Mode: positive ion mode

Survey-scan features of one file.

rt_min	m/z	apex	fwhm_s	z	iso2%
0.15	154.968	3.4e1	32	-	-
0.19	117.961	3.5e1	31	-	-
0.27	137.966	2.2e1	23	-	-
0.36	182.964	2.8e1	23	-	-
0.44	125.964	2.3e1	20	-	-
0.53	145.955	1.3e2	19	-	-
0.58	141.960	6.8e1	11	-	-
0.58	147.955	2.4e1	6	-	-
0.63	114.960	2.7e1	4	-	-
0.71	314.921	6.7e1	4	-	-
0.73	200.976	1.1e2	4	-	-
0.73	399.909	9.2e1	4	-	-
0.73	415.875	7.9e1	5	-	-
0.73	673.830	7.4e1	7	-	-
0.73	644.850	6.3e1	4	-	-
0.73	530.865	5.8e1	4	-	-
0.75	198.937	8.8e2	5	-	-
0.75	214.916	6.1e2	6	-	-
0.75	458.855	5.8e2	4	1	-
0.75	182.962	4.8e2	6	-	-
0.75	442.877	4.5e2	4	1	37
0.75	125.986	3.7e2	8	-	-
0.75	572.836	3.3e2	4	1	51
0.75	556.858	2.9e2	4	-	-
0.75	111.011	2.6e2	6	-	-
0.75	112.008	2.6e2	6	-	-
0.75	588.816	2.0e2	4	-	-
0.75	199.943	2.0e2	5	-	-
0.75	200.939	1.8e2	4	-	-
0.75	312.921	1.7e2	4	-	-
0.75	640.877	1.6e2	4	-	-
0.75	183.965	1.6e2	4	-	-
0.75	426.903	1.5e2	5	-	-
0.75	670.842	1.4e2	4	1	-
0.75	239.967	1.3e2	5	-	-
0.75	686.814	1.3e2	4	1	-
0.75	702.793	1.2e2	4	1	-
0.75	128.021	1.1e2	5	-	-
0.75	146.166	1.1e2	6	-	-
0.75	528.865	9.1e1	4	-	-
0.75	428.898	8.7e1	5	-	-
0.75	329.901	6.9e1	4	-	-
0.75	129.040	5.4e1	4	-	-
0.75	682.809	3.5e1	4	-	-
0.85	120.065	1.4e2	3	-	-
0.85	102.055	7.2e1	4	-	-
0.90	353.083	3.5e2	3	-	-
0.94	127.040	6.4e1	6	-	-
0.95	116.069	3.8e2	6	-	-
0.95	383.081	2.8e2	4	-	-
0.95	396.053	2.1e2	3	-	-
0.95	196.046	1.4e2	3	-	-
0.95	358.099	1.2e2	5	-	-
0.95	249.037	6.8e1	3	-	-
0.95	477.012	3.5e1	6	-	-
0.95	147.079	3.0e1	11	-	-
0.95	265.020	2.9e1	11	-	-
0.97	381.078	9.3e2	7	-	-
0.97	263.015	3.6e2	9	-	-
0.97	365.099	9.1e1	7	-	-
0.97	247.043	6.8e1	5	-	-
0.97	493.973	3.9e1	6	-	-
0.99	306.997	1.6e2	13	-	-
0.99	441.019	7.8e1	10	-	-
0.99	172.980	6.2e1	15	-	-
0.99	130.997	4.3e1	11	-	-
0.99	154.002	2.7e1	12	-	-
1.00	130.086	1.5e2	5	-	-
1.00	404.972	3.3e1	8	-	-
1.00	362.929	2.5e1	5	-	-
1.00	630.971	2.2e1	7	-	-
1.04	248.969	2.6e1	5	-	-
1.07	277.033	3.6e1	12	-	-
1.09	203.004	3.1e1	13	-	-
1.09	293.014	2.9e1	6	-	-
1.11	321.966	7.2e1	8	-	-
1.11	325.978	5.3e1	12	-	-
1.11	317.966	4.1e1	11	-	-
1.11	425.047	3.0e1	7	-	-
1.11	645.936	2.9e1	5	-	-
1.11	454.845	2.8e1	9	-	-
1.11	583.862	2.6e1	8	-	-
1.12	324.968	5.0e2	10	1	47
1.12	321.961	6.6e1	12	-	-
1.12	322.971	5.5e1	10	-	-
1.12	328.962	5.2e1	6	-	-
1.12	233.973	4.6e1	13	-	-
1.12	327.965	4.2e1	11	-	-
1.12	229.959	3.4e1	9	-	-
1.12	187.979	2.9e1	12	-	-
1.12	568.903	2.9e1	10	-	-
1.14	231.974	1.3e2	10	-	-
1.14	169.975	2.5e1	7	-	-
1.16	236.955	5.7e1	16	-	-
1.16	238.952	2.4e1	15	-	-
1.16	449.856	2.4e1	9	-	-
1.19	493.972	2.5e1	6	-	-
1.24	110.010	3.8e1	11	-	-
1.24	201.974	2.4e1	10	-	-
1.28	118.085	1.2e2	4	-	-
1.31	130.086	2.2e2	8	-	-
1.34	141.961	3.6e1	19	-	-
1.38	148.060	2.5e1	7	-	-
1.41	297.087	3.0e1	12	-	-
1.43	157.975	1.5e2	7	-	-
1.45	308.088	9.3e2	4	1	-
1.45	123.056	2.7e1	4	-	-
1.46	289.981	1.0e2	5	-	-
1.46	291.973	6.9e1	4	-	-
1.46	294.958	3.5e1	5	-	-
1.48	686.003	1.7e2	4	-	-
1.50	196.047	3.6e2	4	1	-
1.50	493.976	3.5e2	4	-	-
1.50	358.097	3.4e2	6	-	-
1.50	495.970	2.0e2	6	1	-
1.50	476.005	1.1e2	5	-	-
1.50	931.026	8.6e1	4	-	-
1.50	460.031	6.2e1	9	-	-
1.50	178.037	6.1e1	7	-	-
1.50	146.064	5.8e1	5	-	-
1.50	411.010	5.4e1	5	-	-
1.51	358.100	2.0e2	6	-	-
1.51	145.051	3.3e1	6	-	-
1.51	414.018	3.2e1	6	-	-
1.53	158.962	3.3e1	10	-	-
1.53	186.984	2.7e1	9	-	-
1.53	154.966	2.6e1	16	-	-
1.55	158.967	3.0e1	13	-	-
1.56	184.985	8.2e1	19	-	-
1.62	130.050	7.7e1	6	-	-
1.62	231.976	4.3e1	10	-	-
1.62	211.965	2.6e1	9	-	-
1.63	213.964	2.8e2	8	-	-
1.63	256.980	2.1e2	7	-	-
1.63	215.959	1.5e2	8	-	-
1.63	228.967	7.9e1	7	-	-
1.63	258.989	2.2e1	6	-	-
1.65	254.991	3.1e2	8	1	-
1.65	326.967	1.0e2	7	-	-
1.67	306.965	3.2e1	6	-	-
1.68	141.981	3.6e1	7	-	-
1.68	185.972	2.6e1	9	-	-
1.72	297.082	2.8e1	39	-	-
1.72	147.952	2.6e1	8	-	-
1.72	182.964	2.3e1	12	-	-
1.75	140.996	6.4e1	27	-	-
1.75	101.965	5.7e1	13	-	-
1.75	139.989	3.0e1	29	-	-
1.75	114.957	2.3e1	18	-	-
1.77	143.960	2.1e2	81	1	46
1.77	184.986	9.5e1	67	-	-
1.77	186.968	7.7e1	5	-	-
1.77	141.960	4.0e1	14	-	-
1.77	142.992	3.0e1	20	-	-
1.80	332.131	3.1e2	5	-	-
1.84	424.102	7.4e1	4	-	-
1.84	154.970	2.6e1	10	-	-
1.87	215.981	1.4e2	4	-	-
1.87	613.163	7.4e1	9	-	-
1.87	308.083	6.4e1	6	-	-
1.87	289.972	3.5e1	4	-	-
1.89	307.581	6.4e1	8	-	-
1.89	484.118	3.7e1	6	-	-
1.89	241.157	2.9e1	20	-	-
1.89	142.989	2.7e1	8	-	-
1.92	141.956	3.7e1	7	-	-
1.94	132.100	3.5e2	4	-	-
1.94	133.107	3.2e1	4	-	-
1.97	509.992	4.6e1	4	-	-
2.02	132.100	2.9e2	4	-	-
2.13	125.964	2.5e1	17	-	-
2.14	229.152	3.5e1	6	-	-
2.18	307.077	2.6e1	11	-	-
2.18	481.102	2.4e1	4	-	-
2.24	142.992	2.8e1	14	-	-
2.26	133.975	2.6e1	35	-	-
2.28	158.964	5.4e1	9	-	-
2.35	146.063	5.8e1	6	-	-
2.38	227.076	6.1e1	5	-	-
2.40	140.952	3.6e1	41	-	-
2.43	137.965	2.7e1	15	-	-
2.47	145.952	7.9e1	13	-	-
2.48	101.506	2.3e1	16	-	-
2.52	166.084	5.4e2	4	-	-
2.53	120.079	4.0e2	5	-	-
2.53	240.049	3.7e2	3	-	-
2.53	167.092	1.1e2	3	-	-
2.55	186.986	2.9e1	12	-	-
2.62	158.082	4.0e1	6	-	-
2.64	137.966	2.8e1	7	-	-
2.74	415.118	3.8e1	4	-	-
2.74	138.977	3.7e1	7	-	-
2.75	125.964	2.5e1	18	-	-
2.77	137.969	2.5e1	9	-	-
2.81	145.955	7.9e1	45	-	-
2.81	139.988	3.8e1	48	-	-
2.82	158.962	6.9e1	45	-	-
2.82	141.958	3.5e1	10	-	-
2.84	536.021	1.2e2	4	-	-
2.86	117.960	7.1e1	69	-	-
2.87	113.964	2.6e1	43	-	-
2.96	130.065	2.6e2	4	-	-
3.01	298.094	8.9e1	6	-	-
3.03	133.973	2.5e1	11	-	-
3.04	627.297	3.4e1	5	-	-
3.06	101.010	2.4e1	26	-	-
3.08	141.957	3.5e1	8	-	-
3.09	140.994	6.3e1	97	-	-
3.09	281.051	2.3e1	13	-	-
3.11	137.967	3.1e1	7	-	-
3.18	139.990	4.9e1	17	-	-
3.21	125.967	2.4e1	18	-	-
3.32	141.960	3.3e1	12	-	-
3.37	414.160	6.4e2	3	-	-
3.37	252.108	5.5e2	3	-	-
3.37	550.036	4.2e2	4	-	-
3.37	202.126	2.6e2	3	-	-
3.37	254.107	6.0e1	3	-	-
3.38	504.988	4.7e2	3	1	-
3.38	207.058	4.6e2	4	-	-
3.38	130.065	4.2e2	5	-	-
3.38	805.075	1.5e2	3	-	-
3.38	145.052	2.4e1	9	-	-
3.40	131.072	4.1e1	7	-	-
3.45	141.957	3.3e1	19	-	-
3.47	249.088	2.2e2	4	-	-
3.50	133.976	3.3e1	69	-	-
3.55	611.163	3.9e1	4	-	-
3.57	139.988	3.4e1	11	-	-
3.59	142.994	2.5e1	15	-	-
3.59	139.993	2.3e1	11	-	-
3.61	140.995	5.1e1	33	-	-
3.61	137.964	3.7e1	66	-	-
3.61	101.009	2.4e1	19	-	-
3.64	140.954	4.5e1	34	-	-
3.69	141.962	4.5e1	27	-	-
3.71	648.093	5.7e1	5	-	-
3.72	741.224	1.1e4	4	1	7
3.72	595.165	1.4e3	4	-	-
3.72	433.112	1.1e3	4	1	-
3.72	797.147	2.9e2	4	-	-
3.72	770.679	2.0e2	3	-	-
3.72	799.148	1.2e2	4	-	-
3.72	129.055	5.9e1	5	-	-
3.72	870.103	3.6e1	5	-	-
3.79	101.966	3.8e1	40	-	-
3.81	184.986	6.5e1	78	-	-
3.81	186.961	4.9e1	8	-	-
3.83	773.224	2.3e1	4	-	-
3.86	138.980	5.5e1	80	-	-
3.88	145.955	5.9e1	57	-	-
3.91	160.076	2.7e2	3	-	-
3.91	182.966	2.4e1	12	-	-
3.93	207.069	3.2e1	9	-	-
3.96	741.221	1.2e2	10	-	-
3.98	189.130	4.8e1	4	-	-
3.98	101.508	3.2e1	84	-	-
3.98	341.142	2.6e1	5	-	-
4.00	236.995	3.5e1	5	-	-
4.00	178.987	2.6e1	12	-	-
4.01	207.139	6.8e1	8	-	-
4.01	113.963	2.5e1	8	-	-
4.03	139.991	2.6e1	9	-	-
4.05	140.952	5.0e1	26	-	-
4.05	141.956	3.5e1	8	-	-
4.05	142.991	2.4e1	5	-	-
4.08	154.968	3.9e1	143	-	-
4.10	757.223	7.0e1	7	1	-
4.10	139.988	2.6e1	9	-	-
4.12	140.998	3.4e1	8	-	-
4.15	209.154	7.1e1	7	-	-
4.17	111.019	3.1e1	10	-	-
4.23	236.183	3.2e2	4	-	-
4.23	697.095	1.8e2	4	-	-
4.23	160.076	5.1e1	5	-	-
4.23	145.053	3.3e1	4	-	-
4.25	597.174	4.3e2	4	-	-
4.25	699.092	7.8e1	7	-	-
4.25	379.055	7.2e1	4	-	-
4.25	231.050	3.8e1	4	-	-
4.25	340.162	3.3e1	4	-	-
4.29	449.113	5.5e1	4	-	-
4.29	140.992	5.4e1	15	-	-
4.32	170.119	2.4e1	4	-	-
4.34	741.228	2.5e2	9	1	-
4.35	741.220	1.7e2	7	-	-
4.35	186.958	5.1e1	21	-	-
4.35	176.970	2.4e1	16	-	-
4.37	287.057	4.2e1	4	-	-
4.39	101.965	4.2e1	92	-	-
4.44	145.952	6.4e1	19	-	-
4.47	138.978	6.4e1	14	-	-
4.51	411.140	6.2e1	3	-	-
4.51	140.954	4.7e1	19	-	-
4.51	125.967	2.8e1	47	-	-
4.52	207.138	2.7e2	6	-	-
4.52	489.124	7.7e1	6	-	-
4.52	440.113	7.3e1	3	-	-
4.52	182.964	2.4e1	8	-	-
4.54	145.954	6.7e1	44	-	-
4.57	532.054	1.7e2	5	-	-
4.57	172.132	2.3e1	6	-	-
4.59	579.169	1.3e4	3	1	6
4.59	676.116	3.8e2	4	-	-
4.59	530.060	3.0e2	4	-	-
4.59	678.112	1.8e2	4	-	-
4.59	717.141	1.4e2	3	-	-
4.59	635.094	5.8e1	4	-	-
4.59	573.088	5.4e1	5	-	-
4.59	684.094	5.4e1	5	-	-
4.59	572.086	3.9e1	4	-	-
4.59	129.056	2.8e1	5	-	-
4.59	172.135	2.6e1	8	-	-
4.61	433.111	2.0e3	4	1	-
4.66	133.975	4.1e1	16	-	-
4.73	141.959	4.7e1	20	-	-
4.74	140.990	5.9e1	8	-	-
4.74	154.967	3.3e1	22	-	-
4.76	142.984	2.2e1	7	-	-
4.78	355.119	1.9e2	7	-	-
4.78	489.141	4.9e1	7	-	-
4.78	471.127	3.6e1	6	-	-
4.78	325.103	3.5e1	4	-	-
4.85	433.118	2.9e1	10	-	-
4.86	233.973	9.0e1	10	-	-
4.88	1077.168	1.1e3	3	1	-
4.88	737.086	1.0e3	4	-	-
4.88	647.121	5.4e2	4	1	13
4.88	340.077	4.9e2	4	-	-
4.88	208.072	4.1e2	8	1	-
4.88	394.042	3.0e2	4	-	-
4.88	341.084	3.0e2	8	-	-
4.88	1075.163	2.6e2	3	-	-
4.88	353.018	2.2e2	4	-	-
4.88	735.087	2.1e2	6	-	-
4.88	175.039	1.7e2	4	-	-
4.88	225.076	1.6e2	4	-	-
4.88	1081.166	1.6e2	6	-	-
4.88	397.011	1.4e2	4	-	-
4.88	438.031	1.4e2	4	-	-
4.88	396.039	1.2e2	4	-	-
4.88	679.148	8.9e1	7	-	-
4.88	440.028	7.9e1	8	-	-
4.88	527.106	4.8e1	6	-	-
4.88	704.150	4.5e1	9	-	-
4.88	169.976	3.7e1	4	-	-
4.88	517.139	3.6e1	4	-	-
4.90	705.255	1.5e2	3	-	-
4.91	365.169	4.7e2	4	-	-
4.93	207.063	7.7e2	6	-	-
4.95	737.086	1.3e3	3	-	-
4.95	739.085	6.8e2	8	1	21
4.95	358.113	5.0e2	3	-	-
4.95	399.002	3.1e2	5	1	17
4.95	735.085	2.9e2	3	1	-
4.95	734.085	1.8e2	5	-	-
4.95	730.086	1.7e2	6	-	-
4.95	339.069	1.7e2	9	-	-
4.95	748.095	8.1e1	7	-	-
4.95	372.131	6.2e1	8	-	-
4.95	732.085	3.8e1	5	-	-
4.97	397.005	6.7e2	4	-	-
4.97	531.028	2.1e2	4	1	-
4.97	435.024	1.7e2	5	-	-
4.97	325.054	7.5e1	7	-	-
4.98	559.200	3.7e1	6	-	-
5.02	355.119	5.8e1	8	-	-
5.03	117.960	8.9e1	27	-	-
5.07	331.132	3.7e1	8	-	-
5.07	133.974	3.1e1	16	-	-
5.10	207.140	7.3e1	6	-	-
5.10	335.060	7.2e1	10	-	-
5.10	184.989	5.0e1	11	1	-
5.10	612.119	3.9e1	7	-	-
5.10	410.986	3.5e1	6	-	-
5.12	541.190	4.7e1	8	-	-
5.12	141.962	4.4e1	15	-	-
5.14	138.979	5.4e1	60	-	-
5.14	133.976	3.9e1	15	-	-
5.19	125.965	2.5e1	38	-	-
5.22	184.985	5.8e1	12	-	-
5.31	487.125	7.7e1	6	-	-
5.31	191.144	6.4e1	3	-	-
5.31	335.060	3.8e1	8	-	-
5.32	408.989	4.3e1	6	-	-
5.32	139.986	3.7e1	39	-	-
5.34	184.987	6.0e1	12	-	-
5.39	615.130	7.7e1	6	1	-
5.39	111.019	5.0e1	11	-	-
5.44	133.973	3.7e1	13	-	-
5.51	145.955	6.0e1	35	-	-
5.53	138.982	6.0e1	12	-	-
5.54	141.958	4.4e1	31	-	-
5.54	682.288	3.3e1	6	-	-
5.56	681.274	7.2e1	5	-	-
5.56	125.965	3.2e1	40	-	-
5.59	101.010	3.2e1	55	-	-
5.61	142.991	2.5e1	14	-	-
5.65	117.961	8.6e1	368	-	-
5.66	184.986	5.7e1	28	-	-
